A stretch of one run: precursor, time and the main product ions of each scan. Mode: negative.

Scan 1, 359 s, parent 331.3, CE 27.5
"Peak m/z","Abund [%]"
"313.3","100"
"314.3","16"
"331.3","4"

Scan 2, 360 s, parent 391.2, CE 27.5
"Peak m/z","Abund [%]"
"273.3","2"
"299.2","100"
"317.2","45"

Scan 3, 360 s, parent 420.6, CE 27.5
"Peak m/z","Abund [%]"
"190.2","6"
"285.4","7"
"303.3","7"
"325.3","9"
"326.4","17"
"327.4","42"
"329.1","10"
"343.1","14"
"344.4","18"
"345.3","100"
"346.3","13"
"363.1","13"
"364.6","6"
"377.3","8"
"387.3","26"
"388.4","7"
"402.4","12"
"403.3","19"

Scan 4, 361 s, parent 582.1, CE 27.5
"Peak m/z","Abund [%]"
"435.2","100"
"461.3","4"

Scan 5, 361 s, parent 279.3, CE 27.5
"Peak m/z","Abund [%]"
"259.3","5"
"261.2","100"
"262.3","24"
"279.2","3"

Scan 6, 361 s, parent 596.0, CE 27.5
"Peak m/z","Abund [%]"
"251.2","7"
"279.4","6"
"315.2","4"
"435.2","25"
"463.4","97"
"464.4","33"
"493.3","8"
"505.4","100"
"506.4","30"
"536.5","5"
"550.7","15"
"551.5","12"
"564.6","8"
"566.6","9"
"577.5","7"
"579.5","24"
"581.4","5"
"587.8","5"

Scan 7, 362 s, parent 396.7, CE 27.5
"Peak m/z","Abund [%]"
"279.5","9"
"294.1","6"
"323.3","14"
"338.3","5"
"340.5","7"
"341.4","22"
"349.5","13"
"351.4","17"
"352.4","6"
"353.3","14"
"364.4","5"
"366.5","12"
"367.4","10"
"369.0","100"
"377.3","40"
"378.3","7"
"381.4","11"
"387.3","6"

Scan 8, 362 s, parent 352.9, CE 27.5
"Peak m/z","Abund [%]"
"278.9","33"
"295.1","27"
"296.2","21"
"297.3","8"
"305.1","7"
"309.3","22"
"310.4","20"
"320.6","10"
"323.4","8"
"324.2","8"
"325.4","26"
"334.4","13"
"335.5","28"
"336.3","88"
"337.3","100"
"338.3","8"
"347.4","20"
"348.4","10"

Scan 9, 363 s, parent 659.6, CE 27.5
"Peak m/z","Abund [%]"
"281.3","18"
"285.1","7"
"364.6","13"
"365.3","100"
"366.2","27"
"378.6","11"
"379.6","24"
"392.8","7"
"393.6","10"
"404.4","37"
"598.5","44"
"616.6","39"
"617.7","9"
"627.5","41"
"628.6","41"
"630.6","41"
"641.6","22"
"642.7","9"

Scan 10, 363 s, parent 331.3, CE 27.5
"Peak m/z","Abund [%]"
"313.3","100"
"314.3","16"
"331.2","4"

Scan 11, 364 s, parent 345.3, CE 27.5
"Peak m/z","Abund [%]"
"313.3","100"
"314.3","20"
"331.2","6"

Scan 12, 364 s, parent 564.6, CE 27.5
"Peak m/z","Abund [%]"
"207.1","10"
"235.3","10"
"310.4","14"
"311.4","16"
"321.4","12"
"336.4","35"
"338.3","38"
"339.4","53"
"340.4","8"
"352.4","7"
"364.4","84"
"365.4","21"
"380.4","17"
"516.6","16"
"532.5","34"
"533.6","14"
"534.6","100"
"535.6","35"

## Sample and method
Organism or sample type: Rattus norvegicus
Acquired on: Thermo Q Exactive Orbitrap
Sample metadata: material: brain tissue; method: negative mode, reversed phase C18-PFP; chromatography: Reversed phase; ACE Excel 2 C18-PFP (100 x 2.1mm, 2um)
Title: Cocaine administration and withdrawal
